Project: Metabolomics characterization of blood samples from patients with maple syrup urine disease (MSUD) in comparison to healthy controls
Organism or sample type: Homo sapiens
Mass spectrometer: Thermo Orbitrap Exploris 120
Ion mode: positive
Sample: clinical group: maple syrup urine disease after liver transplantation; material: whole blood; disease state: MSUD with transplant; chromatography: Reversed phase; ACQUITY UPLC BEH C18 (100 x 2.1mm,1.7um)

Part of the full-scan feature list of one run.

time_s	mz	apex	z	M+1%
229	933.0600	1.5e5	-	-
229	301.9759	1.3e5	-	-
230	779.8838	5.8e5	-	-
230	714.9770	5.2e5	-	-
230	344.0140	2.7e5	-	-
230	659.5172	1.5e5	-	-
230	952.4108	4.6e5	-	-
230	99.0139	2.1e5	-	-
230	933.0008	1.5e5	-	-
230	714.8104	7.8e5	-	-
230	185.9834	2.9e5	-	-
230	705.1399	1.2e5	-	-
231	714.5598	8.7e5	2	45
231	659.7481	7.0e5	-	-
231	321.9874	6.7e5	-	-
231	857.6713	5.8e5	-	-
231	659.9794	4.1e5	-	-
231	116.9621	1.8e5	-	-
231	881.1681	1.4e5	-	-
231	659.8252	5.5e5	-	-
231	660.1341	1.7e5	-	-
231	857.3705	8.5e5	-	-
231	857.8716	2.5e5	-	-
231	302.0195	1.9e5	-	-
231	713.1412	1.4e5	-	-
231	347.0128	4.5e5	-	-
231	857.7712	4.4e5	-	-
231	91.0060	3.2e5	-	-
231	769.0598	1.3e5	-	-
232	714.6432	1.1e6	-	-
232	714.7267	1.1e6	-	-
232	953.0790	1.7e5	-	-
232	779.7926	8.9e5	-	-
232	714.8938	7.9e5	-	-
232	779.3370	6.2e5	-	-
232	659.6710	5.3e5	-	-
232	780.0661	2.2e5	-	-
233	714.3927	3.4e5	-	-
233	301.4741	8.2e5	-	-
233	612.6948	1.2e5	-	-
234	769.1512	1.3e5	-	-
234	112.5197	1.9e5	-	-
234	145.0353	1.6e5	-	-
234	660.1345	1.4e5	-	-
234	367.9913	3.6e5	-	-
235	169.9773	1.6e5	-	-
235	199.9879	7.0e5	-	-
236	171.9930	4.7e5	-	-
236	261.4909	3.0e5	-	-
236	112.5197	1.6e5	-	-
236	488.9991	1.4e5	-	-
237	257.4434	2.6e5	-	-
237	186.9562	6.9e5	-	-
238	94.5461	1.5e5	-	-
240	202.0777	1.5e6	-	-
241	245.9355	1.5e5	-	-
242	81.5206	1.6e6	-	-
242	202.0777	1.5e6	-	-
243	171.9930	5.1e5	-	-
244	81.5207	1.6e6	-	-
247	81.5207	1.6e6	-	-
247	428.0367	3.1e5	-	-
249	83.0375	1.4e5	-	-
251	81.5207	1.4e6	-	-
251	316.9147	1.2e5	-	-
253	81.5207	1.4e6	-	-
254	98.5122	1.7e6	-	-
258	81.5207	1.3e6	-	-
258	98.5122	1.6e6	-	-
258	81.5207	1.4e6	-	-
259	289.9661	1.8e5	-	-
261	82.5372	1.4e6	-	-
261	81.5207	1.3e6	-	-
263	79.0179	1.3e6	-	-
263	202.0777	1.5e6	-	-
264	83.0376	1.5e5	-	-
265	81.5207	1.2e6	-	-
266	79.0179	1.3e6	-	-
268	79.0179	1.5e6	-	-
270	81.5207	1.1e6	-	-
271	79.0179	1.5e6	-	-
271	81.5207	1.1e6	-	-
276	70.0126	7.9e5	-	-
277	202.0777	1.5e6	-	-
283	70.0126	8.2e5	-	-
283	186.9562	7.4e5	-	-
285	99.5125	1.6e6	-	-
288	202.0777	1.5e6	-	-
288	99.5125	1.6e6	-	-
288	186.9562	7.3e5	-	-
289	70.0126	9.1e5	-	-
289	202.0777	1.5e6	-	-
290	99.5125	1.6e6	-	-
293	202.0777	1.5e6	-	-
296	70.0126	8.8e5	-	-
297	202.0777	1.5e6	-	-
297	99.5125	1.5e6	-	-
297	186.9562	8.8e5	-	-
299	99.5124	1.4e6	-	-
